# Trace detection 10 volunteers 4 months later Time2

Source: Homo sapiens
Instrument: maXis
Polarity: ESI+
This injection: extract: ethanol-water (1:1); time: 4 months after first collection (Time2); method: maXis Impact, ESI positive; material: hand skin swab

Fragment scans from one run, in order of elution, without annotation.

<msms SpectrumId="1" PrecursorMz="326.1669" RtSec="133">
<x>89.059 133.085 157.166 161.065 163.072 177.114 182.096 183.059 195.054 195.084 196.078 212.088 213.112 231.173 235.139 246.067 248.091 249.057 249.089 249.161 253.156 254.159 262.154 263.153 265.154 280.166 281.167 283.173 285.277 290.074 303.286 307.107 307.157 307.191 308.155 326.171</x>
<rel>0.098 0.155 0.068 0.063 0.076 0.148 0.066 0.065 0.067 0.072 0.068 0.077 0.065 0.066 0.063 0.072 0.091 0.063 0.070 0.075 0.119 0.072 0.157 0.062 0.086 0.654 0.131 0.407 0.122 0.063 0.065 0.065 0.072 0.071 0.076 1.000</rel>
</msms>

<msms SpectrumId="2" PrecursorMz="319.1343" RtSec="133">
<x>101.068 113.062 123.083 133.096 135.082 143.085 173.126 179.060 183.005 184.064 185.080 188.077 188.110 197.086 197.125 201.121 203.065 205.046 209.076 210.087 217.032 217.097 220.095 228.157 235.872 239.186 261.126 262.159 271.066 276.960 279.064 281.126 282.138 285.134 303.125 319.137</x>
<rel>0.054 0.052 0.072 0.065 0.055 0.063 0.100 0.057 0.068 0.057 0.061 0.067 0.055 0.074 0.066 0.054 0.058 0.055 0.061 0.055 0.063 0.058 0.054 0.053 0.060 0.062 0.210 0.055 0.064 0.059 0.053 0.058 0.067 0.057 0.077 1.000</rel>
</msms>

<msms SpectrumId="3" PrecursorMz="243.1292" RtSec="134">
<x>85.065 86.095 100.043 100.990 109.099 111.079 131.035 132.100 136.042 137.137 148.085 152.061 164.986 169.085 180.106 182.060 182.085 183.061 183.097 184.062 185.040 187.025 189.039 193.066 193.191 194.046 195.018 197.130 207.101 207.149 219.107 224.063 225.128 227.160 231.057 243.131</x>
<rel>0.343 0.331 0.314 0.320 0.337 0.349 0.361 0.468 0.391 0.349 0.337 0.349 0.408 0.379 0.373 0.343 0.355 0.314 0.574 0.414 0.444 0.325 0.426 0.438 0.331 0.308 0.331 1.000 0.325 0.385 0.337 0.396 0.367 0.308 0.314 0.905</rel>
</msms>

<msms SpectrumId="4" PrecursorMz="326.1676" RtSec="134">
<x>89.058 111.115 133.083 134.092 136.086 138.038 153.128 155.028 161.085 166.082 168.001 170.092 177.109 178.116 181.082 183.094 185.078 203.085 205.076 227.022 235.151 262.149 266.159 266.183 268.119 280.164 281.164 283.172 285.047 285.284 296.929 307.113 307.182 324.100 324.139 326.169</x>
<rel>0.146 0.042 0.060 0.035 0.032 0.037 0.043 0.031 0.031 0.031 0.036 0.035 0.081 0.035 0.044 0.032 0.035 0.039 0.045 0.034 0.047 0.092 0.032 0.031 0.036 0.314 0.101 0.063 0.039 0.094 0.031 0.032 0.036 0.056 0.033 1.000</rel>
</msms>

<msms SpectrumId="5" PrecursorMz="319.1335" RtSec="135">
<x>102.090 132.085 155.077 161.061 166.046 166.064 167.063 169.086 173.126 177.055 180.029 181.061 185.073 194.067 195.068 197.083 199.027 199.063 201.112 201.850 204.042 210.041 217.061 226.094 229.147 236.086 264.096 272.149 273.062 274.116 282.118 291.114 303.137 317.124 317.209 319.136</x>
<rel>0.059 0.069 0.051 0.061 0.045 0.043 0.044 0.054 0.051 0.045 0.050 0.061 0.059 0.053 0.041 0.103 0.048 0.041 0.092 0.044 0.044 0.050 0.055 0.045 0.044 0.055 0.054 0.047 0.064 0.043 0.051 0.055 0.061 0.085 0.172 1.000</rel>
</msms>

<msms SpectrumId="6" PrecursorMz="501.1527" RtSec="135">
<x>161.055 183.056 208.130 223.093 225.116 239.142 241.138 247.064 251.128 253.084 257.045 257.103 271.109 282.112 283.161 285.163 286.170 297.049 299.143 305.154 313.160 322.041 328.116 341.116 342.121 347.104 350.088 369.119 386.190 400.247 425.178 452.051 453.203 462.769 498.662 501.157</x>
<rel>0.069 0.063 0.057 0.069 0.056 0.071 0.056 0.057 0.059 0.070 0.063 0.152 0.068 0.057 0.070 0.100 0.055 0.063 0.123 0.060 0.061 0.080 0.062 0.072 0.064 0.071 0.081 0.063 0.056 0.065 0.060 0.070 0.105 0.064 0.070 1.000</rel>
</msms>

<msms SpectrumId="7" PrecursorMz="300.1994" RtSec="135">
<x>108.038 117.077 133.089 137.057 143.120 145.051 167.143 171.120 177.115 183.064 185.085 185.116 197.128 198.051 207.072 210.081 219.030 219.060 227.992 231.167 238.067 240.125 243.013 244.138 251.091 258.134 259.059 268.066 273.076 277.089 282.137 283.055 283.095 283.189 287.083 288.032</x>
<rel>0.251 0.260 0.281 0.675 0.563 0.273 0.242 0.372 0.416 0.238 0.247 0.251 0.428 0.255 0.242 0.277 0.325 0.229 0.303 0.260 0.338 0.264 0.242 0.251 0.290 0.312 0.567 1.000 0.234 0.286 0.251 0.268 0.242 0.459 0.307 0.247</rel>
</msms>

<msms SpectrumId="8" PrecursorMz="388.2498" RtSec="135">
<x>102.013 116.106 133.084 135.031 141.092 155.072 159.081 175.104 178.111 189.118 195.132 197.044 207.138 213.101 221.045 225.068 228.067 235.054 247.083 248.097 259.065 265.110 268.067 283.158 309.116 312.098 324.116 329.062 329.094 336.033 346.052 353.111 370.179 371.118 371.230 386.233</x>
<rel>0.299 0.242 0.597 0.284 0.280 0.284 0.318 0.559 0.256 0.294 0.251 0.256 0.294 0.545 0.355 0.308 0.256 0.261 0.275 0.332 0.280 0.246 0.303 0.261 0.275 0.261 0.275 0.275 0.270 0.275 0.289 0.280 0.251 0.261 1.000 0.313</rel>
</msms>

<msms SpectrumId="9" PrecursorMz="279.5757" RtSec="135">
<x>89.068 97.067 100.968 114.092 121.099 125.098 130.045 131.083 139.031 141.109 146.024 168.101 181.042 184.073 185.081 185.119 187.044 187.101 192.978 193.025 193.044 215.189 217.032 223.055 231.010 232.064 235.054 249.130 256.111 259.081 261.123 263.101 268.066 276.082 277.079 277.116</x>
<rel>0.181 0.209 0.201 0.228 0.185 0.189 0.232 0.252 0.244 0.232 0.189 0.224 0.201 0.201 0.323 0.189 0.272 0.209 0.193 0.232 0.291 0.232 0.350 0.272 0.264 0.280 0.205 0.366 0.197 0.193 0.189 0.189 1.000 0.189 0.213 0.193</rel>
</msms>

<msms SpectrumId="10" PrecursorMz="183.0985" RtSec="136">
<x>81.072 97.060 98.963 107.084 109.101 110.035 111.029 111.075 113.960 116.970 117.977 119.047 123.081 125.985 131.028 132.044 136.074 137.090 140.082 141.956 143.002 143.958 153.058 155.105 159.053 159.967 160.064 161.970 163.082 165.090 167.075 170.055 171.048 171.074 180.948 183.101</x>
<rel>0.179 0.182 0.223 0.182 0.223 0.162 0.223 0.182 0.311 0.317 0.172 0.169 0.385 0.210 0.203 0.213 0.176 0.166 0.233 0.368 0.169 0.193 0.206 0.176 0.210 0.166 0.193 0.162 0.172 0.625 0.199 0.203 0.216 0.182 0.162 1.000</rel>
</msms>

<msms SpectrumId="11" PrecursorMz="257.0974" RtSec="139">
<x>99.044 119.084 121.060 121.097 133.066 137.021 137.059 145.053 156.141 159.076 167.109 172.028 173.126 179.066 195.791 211.103 212.044 213.051 215.060 221.065 223.022 230.073 230.125 235.046 235.081 237.050 239.077 239.123 239.154 241.072 242.171 247.057 250.120 251.053 255.125 257.098</x>
<rel>0.093 0.095 0.107 0.078 0.121 0.105 0.125 0.193 0.148 0.101 0.084 0.126 0.084 0.117 0.078 0.101 0.078 0.134 0.105 0.082 0.101 0.140 0.084 0.086 0.103 0.156 0.117 0.126 0.084 0.097 0.091 0.084 0.089 0.086 0.111 1.000</rel>
</msms>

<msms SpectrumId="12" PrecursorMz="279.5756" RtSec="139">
<x>87.044 97.067 108.007 116.982 127.038 136.079 136.997 154.060 160.989 167.071 176.048 183.010 185.080 187.082 188.030 201.005 202.053 207.060 210.985 214.052 217.126 219.022 223.042 242.016 259.058 259.113 260.075 261.129 263.095 267.025 268.069 270.068 270.097 272.096 274.063 275.039</x>
<rel>0.215 0.184 0.196 0.174 0.237 0.180 0.177 0.190 0.196 0.231 0.199 0.187 0.320 0.177 0.193 0.212 0.234 0.190 0.180 0.231 0.174 0.180 0.218 0.177 0.731 0.348 0.199 0.345 0.187 0.177 1.000 0.209 0.180 0.177 0.184 0.234</rel>
</msms>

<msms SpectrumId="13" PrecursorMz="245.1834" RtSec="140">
<x>84.042 86.095 104.033 115.087 128.115 132.029 132.100 133.114 141.949 152.095 153.091 157.094 158.124 167.109 169.120 172.065 179.106 181.114 183.083 186.038 187.096 190.094 193.074 193.127 198.126 205.080 209.116 211.124 219.022 222.081 225.071 235.066 235.096 238.026 241.088 245.183</x>
<rel>0.159 0.460 0.172 0.169 0.176 0.195 0.305 0.195 0.169 0.152 0.354 0.219 0.179 0.159 0.199 0.172 0.172 0.149 0.202 0.176 0.176 0.199 0.185 0.185 0.159 0.185 0.268 0.166 0.172 0.258 0.179 0.199 0.215 0.209 0.169 1.000</rel>
</msms>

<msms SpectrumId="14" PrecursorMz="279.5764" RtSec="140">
<x>87.044 98.971 119.957 146.026 149.026 154.998 155.102 167.068 168.088 175.077 177.008 185.079 187.144 189.006 192.080 193.927 195.084 198.990 201.005 202.050 208.001 213.080 216.022 217.061 217.120 222.989 232.055 238.069 246.067 248.081 259.067 262.051 268.076 269.075 271.127 277.082</x>
<rel>0.178 0.196 0.172 0.199 0.238 0.199 0.172 0.265 0.193 0.181 0.166 0.419 0.166 0.169 0.202 0.229 0.202 0.226 0.166 0.211 0.178 0.178 0.193 0.220 0.175 0.175 0.211 0.193 0.193 0.172 1.000 0.178 0.358 0.178 0.223 0.187</rel>
</msms>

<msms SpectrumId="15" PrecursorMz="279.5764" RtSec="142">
<x>97.032 98.971 117.056 123.043 123.079 143.000 163.036 169.045 171.048 181.064 182.056 184.075 185.080 186.089 188.066 196.048 208.047 211.055 213.075 219.015 223.047 228.088 232.056 233.053 238.063 241.039 244.058 251.113 255.036 259.065 259.203 260.054 263.113 268.071 269.073 277.077</x>
<rel>0.201 0.287 0.173 0.178 0.176 0.195 0.184 0.253 0.184 0.209 0.176 0.178 0.228 0.320 0.184 0.173 0.164 0.195 0.195 0.206 0.468 0.184 0.240 0.248 0.187 0.304 0.304 0.206 0.187 0.744 0.242 0.201 0.240 1.000 0.332 0.181</rel>
</msms>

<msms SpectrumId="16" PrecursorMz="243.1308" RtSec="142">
<x>86.094 106.061 115.079 116.948 125.103 129.067 130.071 132.101 135.041 153.027 153.096 161.030 162.024 164.059 166.092 167.099 169.042 173.092 183.172 184.135 187.058 189.077 191.067 197.126 198.135 198.788 201.189 210.099 212.039 212.068 215.058 225.081 225.143 231.068 235.152 243.130</x>
<rel>0.124 0.114 0.124 0.135 0.133 0.266 0.138 1.000 0.124 0.133 0.140 0.120 0.118 0.164 0.133 0.111 0.159 0.157 0.138 0.111 0.114 0.114 0.162 0.605 0.144 0.120 0.127 0.153 0.109 0.159 0.116 0.127 0.118 0.111 0.138 0.690</rel>
</msms>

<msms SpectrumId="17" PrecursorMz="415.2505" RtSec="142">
<x>89.058 109.095 123.112 133.086 153.059 162.072 175.085 177.112 178.114 179.077 184.070 185.081 217.120 218.986 221.079 221.141 239.159 241.085 241.139 245.197 246.151 247.133 257.106 278.078 280.023 287.077 310.069 349.102 349.184 358.126 371.226 386.214 394.151 397.187 401.247 415.254</x>
<rel>0.522 0.208 0.211 0.924 0.214 0.226 0.204 0.516 0.214 0.167 0.384 0.242 0.167 0.214 0.321 0.271 0.167 0.173 0.230 0.220 0.230 0.192 0.233 0.167 0.179 0.189 0.173 0.189 0.255 0.186 0.308 0.223 0.176 0.192 0.358 1.000</rel>
</msms>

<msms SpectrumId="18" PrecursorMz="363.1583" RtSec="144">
<x>99.052 123.079 145.054 151.074 151.101 153.059 167.069 177.098 179.069 180.039 181.051 185.083 188.104 192.075 199.013 213.159 225.104 232.043 235.090 237.146 243.023 252.088 263.075 298.163 300.775 305.155 311.139 315.093 317.178 323.142 333.132 347.119 347.186 361.141 361.175 363.163</x>
<rel>0.045 0.037 0.040 0.037 0.049 0.034 0.085 0.039 0.036 0.036 0.050 0.041 0.035 0.053 0.035 0.041 0.038 0.035 0.046 0.036 0.037 0.039 0.040 0.037 0.037 0.137 0.068 0.035 0.035 0.046 0.037 0.040 0.043 0.038 0.060 1.000</rel>
</msms>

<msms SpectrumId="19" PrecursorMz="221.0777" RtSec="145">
<x>76.054 85.103 86.098 99.080 105.051 129.086 140.071 151.052 154.051 159.048 161.055 166.038 167.063 168.065 168.107 170.068 176.065 177.100 179.021 179.039 179.802 182.066 184.137 187.003 196.070 199.015 203.068 203.119 204.056 209.090 212.062 214.973 219.010 221.075</x>
<rel>0.278 0.295 0.238 0.242 0.251 0.251 0.234 0.242 0.211 0.238 0.251 0.357 0.264 0.326 0.242 0.247 0.375 0.286 0.145 0.198 0.093 0.189 0.203 0.194 0.269 0.260 0.137 0.295 0.238 0.234 0.238 0.216 0.172 1.000</rel>
</msms>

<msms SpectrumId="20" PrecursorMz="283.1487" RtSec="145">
<x>85.101 95.085 99.046 111.058 113.138 125.058 127.051 127.110 137.061 159.038 159.073 161.100 171.069 188.858 189.003 213.048 216.048 219.025 220.137 221.130 222.045 222.078 224.078 230.079 235.096 236.062 247.076 260.069 261.062 265.106 265.145 266.148 267.169 271.086 281.133 283.152</x>
<rel>0.148 0.151 0.168 0.148 0.156 0.148 0.171 0.145 0.180 0.197 0.220 0.174 0.188 0.212 0.174 0.148 0.272 0.191 0.183 0.171 0.165 0.171 0.171 0.180 0.148 0.159 0.154 0.168 0.206 0.151 0.180 0.148 0.180 0.148 0.165 1.000</rel>
</msms>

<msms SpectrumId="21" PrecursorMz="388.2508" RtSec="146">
<x>89.060 95.085 101.063 111.110 114.056 119.086 123.118 133.085 148.116 149.098 151.075 163.110 177.113 204.086 207.136 208.146 209.093 209.159 221.096 227.100 242.109 255.150 269.078 291.043 301.093 324.063 327.670 340.000 371.227 371.314 372.231 373.237 377.166 380.132 386.197 388.253</x>
<rel>0.214 0.180 0.096 0.096 0.111 0.101 0.167 0.484 0.118 0.098 0.093 0.137 0.162 0.114 0.263 0.103 0.091 0.177 0.095 0.091 0.121 0.096 0.114 0.101 0.095 0.101 0.096 0.093 1.000 0.105 0.155 0.172 0.103 0.093 0.103 0.185</rel>
</msms>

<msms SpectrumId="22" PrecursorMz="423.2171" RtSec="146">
<x>124.068 124.985 160.987 163.077 185.014 185.168 193.127 195.074 209.074 213.125 239.050 241.110 249.108 251.121 262.121 267.163 283.155 291.081 293.109 302.057 303.148 310.121 327.072 328.120 339.072 343.104 345.196 355.194 361.184 369.146 387.155 404.179 416.706 421.161 421.203 423.218</x>
<rel>0.062 0.058 0.078 0.051 0.049 0.052 0.051 0.075 0.116 0.049 0.050 0.062 0.053 0.091 0.089 0.050 0.066 0.086 0.049 0.055 0.073 0.054 0.054 0.055 0.062 0.060 0.054 0.054 0.082 0.058 0.075 0.058 0.058 0.091 0.074 1.000</rel>
</msms>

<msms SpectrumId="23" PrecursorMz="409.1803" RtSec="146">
<x>87.046 134.078 136.053 136.069 156.075 169.045 176.080 179.114 180.071 181.047 187.041 195.146 198.031 198.087 199.114 209.079 210.139 233.002 247.061 249.114 253.097 263.095 268.119 278.166 281.073 296.137 315.677 332.254 355.104 371.137 381.099 391.194 406.972 407.140 407.190 409.185</x>
<rel>0.051 0.044 0.050 0.046 0.043 0.049 0.047 0.044 0.050 0.100 0.043 0.044 0.073 0.049 0.059 0.045 0.074 0.052 0.047 0.059 0.043 0.044 0.053 0.045 0.045 0.061 0.049 0.054 0.044 0.044 0.057 0.097 0.047 0.069 0.309 1.000</rel>
</msms>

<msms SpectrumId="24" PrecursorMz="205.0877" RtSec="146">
<x>94.075 105.073 113.057 125.054 128.968 142.028 144.001 149.014 156.056 158.096 158.988 159.991 161.035 161.060 161.133 169.087 169.970 170.040 176.976 181.042 183.074 184.054 186.074 187.036 187.096 187.123 188.065 189.040 190.039 192.069 194.071 196.067 203.068 205.090</x>
<rel>0.155 0.127 0.116 0.129 0.098 0.142 0.098 0.116 0.164 0.079 0.079 0.100 0.122 0.472 0.107 0.133 0.127 0.105 0.114 0.138 0.116 0.157 0.175 0.122 0.201 0.096 0.127 0.107 0.120 0.146 0.127 0.129 0.114 1.000</rel>
</msms>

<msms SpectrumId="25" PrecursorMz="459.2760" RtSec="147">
<x>86.098 89.061 129.103 133.084 159.103 174.131 175.091 177.111 178.114 182.050 185.019 201.152 203.107 207.129 210.142 221.136 223.146 241.141 251.122 252.123 260.153 265.071 271.103 273.151 283.182 289.188 314.119 327.083 368.225 381.154 415.192 415.269 418.190 445.271 447.114 459.275</x>
<rel>0.221 0.746 0.271 0.976 0.369 0.287 0.701 0.705 0.234 0.234 0.307 0.238 0.242 0.225 0.234 0.262 0.229 0.324 0.381 0.299 0.266 0.229 0.262 0.221 0.250 0.258 0.234 0.242 0.225 0.229 0.246 0.275 0.246 0.418 0.266 1.000</rel>
</msms>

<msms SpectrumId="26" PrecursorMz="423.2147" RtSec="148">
<x>139.041 152.061 161.133 181.082 186.057 192.102 193.088 195.032 209.185 211.142 212.081 215.148 225.110 239.124 242.152 262.108 265.100 283.172 285.061 292.147 296.100 302.106 341.091 343.160 361.054 372.196 378.195 399.193 402.089 405.204 406.166 408.134 420.685 421.178 421.653 423.220</x>
<rel>0.069 0.082 0.075 0.080 0.069 0.070 0.073 0.077 0.071 0.083 0.086 0.084 0.069 0.112 0.087 0.071 0.071 0.077 0.088 0.073 0.084 0.097 0.070 0.075 0.074 0.104 0.131 0.101 0.073 0.070 0.082 0.071 0.082 0.075 0.080 1.000</rel>
</msms>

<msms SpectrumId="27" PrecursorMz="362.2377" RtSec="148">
<x>95.085 111.085 120.079 132.060 139.048 163.077 167.069 177.011 191.086 197.016 201.120 209.045 211.075 232.076 233.060 250.083 252.164 255.153 261.100 269.068 275.188 285.131 285.750 288.140 291.138 312.151 313.696 315.058 317.125 319.066 339.651 341.094 343.060 346.141 347.134 360.217</x>
<rel>0.633 0.721 0.620 0.746 0.721 0.608 0.620 0.658 0.633 0.671 0.746 0.835 0.772 0.683 0.608 0.595 0.620 0.696 0.721 0.696 0.633 0.848 0.759 0.898 0.595 0.683 0.784 0.924 0.784 0.784 0.937 0.784 0.645 0.658 0.595 1.000</rel>
</msms>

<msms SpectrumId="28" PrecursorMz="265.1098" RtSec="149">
<x>107.080 111.043 121.100 135.080 147.079 153.062 161.070 161.090 162.034 162.100 169.117 173.027 173.071 181.050 182.136 185.111 186.046 186.992 187.041 187.079 194.063 208.070 209.119 219.081 222.173 223.057 231.101 235.121 242.069 244.073 247.113 248.119 253.078 254.118 255.125 265.109</x>
<rel>0.275 0.301 0.352 0.275 0.223 0.228 0.337 0.254 0.342 0.456 0.280 0.280 0.347 0.254 0.254 0.352 0.378 0.311 0.337 0.264 0.342 0.327 0.358 0.275 0.321 0.301 0.254 0.373 0.352 0.244 0.342 0.233 0.249 0.327 0.228 1.000</rel>
</msms>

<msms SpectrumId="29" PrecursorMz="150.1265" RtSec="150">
<x>88.020 90.974 105.977 106.028 110.015 117.088 121.023 123.079 126.982 127.984 128.025 132.001 132.064 133.006 133.029 135.102 135.168 136.990 139.986 142.068 146.024 147.048 150.127</x>
<rel>0.044 0.024 0.031 0.036 0.030 0.026 0.014 0.035 0.034 0.031 0.029 0.088 0.008 0.026 0.033 0.105 0.023 0.035 0.016 0.035 0.031 0.029 1.000</rel>
</msms>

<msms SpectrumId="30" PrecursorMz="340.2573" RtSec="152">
<x>89.059 96.076 105.071 114.090 181.048 181.090 195.068 195.101 196.059 197.911 209.105 209.166 212.074 214.090 227.176 228.151 238.180 246.114 249.061 251.062 258.072 267.071 281.137 282.171 283.061 291.178 295.145 297.128 301.670 308.074 313.196 322.248 323.254 324.148 338.198 340.259</x>
<rel>0.103 0.091 0.074 0.072 0.126 0.079 0.091 0.078 0.082 0.087 0.075 0.406 0.074 0.075 0.254 0.074 0.071 0.086 0.074 0.084 0.076 0.071 0.158 0.082 0.087 0.072 0.092 0.076 0.086 0.075 0.071 0.175 0.193 0.072 0.091 1.000</rel>
</msms>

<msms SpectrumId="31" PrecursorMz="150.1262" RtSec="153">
<x>105.075 107.047 109.058 123.081 123.101 124.994 128.017 131.101 132.002 133.075 135.104 138.041 143.107 146.021 150.127</x>
<rel>0.021 0.023 0.023 0.031 0.028 0.033 0.030 0.037 0.071 0.027 0.104 0.029 0.039 0.042 1.000</rel>
</msms>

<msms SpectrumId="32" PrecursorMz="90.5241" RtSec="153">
<x>79.015 79.069 85.013 88.021</x>
<rel>0.826 0.090 0.309 1.000</rel>
</msms>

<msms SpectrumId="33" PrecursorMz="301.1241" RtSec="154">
<x>86.090 114.126 125.058 129.101 131.115 132.080 139.128 145.056 145.961 149.057 155.025 157.047 171.100 173.066 182.123 183.137 196.050 197.049 197.128 206.091 207.055 214.090 215.081 223.004 233.096 237.164 238.097 247.045 256.096 265.139 268.086 276.001 281.086 285.119 299.140 301.128</x>
<rel>0.105 0.127 0.107 0.121 0.107 0.099 0.095 0.163 0.093 0.097 0.099 0.107 0.119 0.143 0.115 0.105 0.095 0.093 0.093 0.149 0.097 0.107 0.101 0.103 0.159 0.121 0.105 0.115 0.109 0.095 0.139 0.121 0.119 0.188 0.232 1.000</rel>
</msms>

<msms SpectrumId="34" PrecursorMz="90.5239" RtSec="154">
<x>78.000 79.017 79.517 82.653 88.022 88.524 90.524</x>
<rel>0.259 0.819 0.165 0.068 1.000 0.233 0.271</rel>
</msms>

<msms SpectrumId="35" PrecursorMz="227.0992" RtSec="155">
<x>93.069 101.047 110.070 111.079 116.972 117.040 120.085 124.956 128.013 134.055 137.023 151.110 161.059 161.976 165.068 166.118 167.067 167.111 168.076 173.134 177.057 183.080 184.985 191.137 200.022 202.968 205.038 205.092 206.097 207.056 208.072 209.024 209.084 209.144 210.125 214.078</x>
<rel>0.352 0.280 0.260 0.228 0.312 0.244 0.312 0.288 0.244 0.252 0.256 0.388 0.524 0.268 0.216 0.324 1.000 0.268 0.260 0.380 0.208 0.520 0.328 0.260 0.276 0.260 0.264 0.228 0.336 0.256 0.292 0.228 0.220 0.228 0.264 0.300</rel>
</msms>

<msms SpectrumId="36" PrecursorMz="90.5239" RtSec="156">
<x>79.016 79.562 79.606 79.666 79.686 80.382 88.025 90.524</x>
<rel>0.812 0.184 0.118 0.146 0.080 0.179 1.000 0.340</rel>
</msms>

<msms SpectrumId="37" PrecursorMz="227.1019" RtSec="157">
<x>85.065 91.049 95.084 106.065 123.078 126.039 136.976 139.036 149.055 149.097 161.063 167.066 168.163 173.066 174.068 174.091 176.050 176.072 177.042 178.047 183.074 184.992 186.954 186.990 191.066 191.171 201.000 203.096 204.815 205.092 207.057 208.136 209.112 209.154 210.147 227.103</x>
<rel>0.062 0.067 0.066 0.060 0.061 0.059 0.069 0.058 0.066 0.062 0.126 0.095 0.062 0.071 0.074 0.073 0.075 0.064 0.062 0.078 0.078 0.079 0.060 0.060 0.058 0.058 0.062 0.085 0.081 0.167 0.073 0.070 0.066 0.129 0.064 1.000</rel>
</msms>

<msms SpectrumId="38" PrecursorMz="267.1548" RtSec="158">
<x>86.094 110.072 115.089 125.085 129.072 133.102 141.090 142.080 143.052 147.074 152.103 154.063 158.968 167.068 174.086 178.066 185.130 189.129 190.091 190.124 194.071 195.101 197.077 203.079 204.081 209.096 219.103 220.905 221.088 233.114 244.119 246.032 250.151 251.141 262.066 267.155</x>
<rel>0.095 0.077 0.123 0.077 0.113 0.085 0.083 0.087 0.101 0.083 0.100 0.082 0.083 0.096 0.075 0.118 0.082 0.101 0.121 0.077 0.087 0.082 0.090 0.087 0.075 0.080 0.129 0.126 0.132 0.088 0.124 0.111 0.087 0.077 0.121 1.000</rel>
</msms>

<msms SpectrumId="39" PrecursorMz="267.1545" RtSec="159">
<x>109.068 113.066 125.094 132.099 133.098 151.105 152.064 154.112 155.127 157.106 158.053 158.103 175.091 187.071 187.102 188.082 203.059 204.138 205.089 207.098 209.113 210.119 223.065 223.102 223.153 224.078 226.097 227.067 228.142 245.094 248.147 249.112 249.150 250.113 258.128 267.156</x>
<rel>0.063 0.069 0.067 0.071 0.072 0.081 0.067 0.083 0.093 0.065 0.089 0.077 0.067 0.173 0.080 0.079 0.063 0.085 0.076 0.109 0.067 0.101 0.101 0.095 0.071 0.079 0.068 0.083 0.063 0.072 0.072 0.372 0.097 0.156 0.097 1.000</rel>
</msms>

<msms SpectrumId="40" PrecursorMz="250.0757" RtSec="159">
<x>81.883 85.026 89.061 101.008 107.051 118.967 123.116 132.080 133.063 157.087 160.056 170.991 175.051 185.035 189.042 191.069 191.111 192.072 193.062 203.038 205.092 207.017 207.089 218.103 219.020 221.109 221.799 223.067 227.107 228.125 231.095 232.106 233.119 237.032 247.130 250.075</x>
<rel>0.224 0.185 0.172 0.227 0.198 0.192 0.195 0.195 0.237 0.175 0.201 0.182 0.227 0.192 0.221 0.198 0.195 0.179 0.422 0.205 0.218 0.175 0.182 0.231 0.188 0.208 0.214 0.195 0.263 0.192 0.175 0.231 0.224 0.201 0.227 1.000</rel>
</msms>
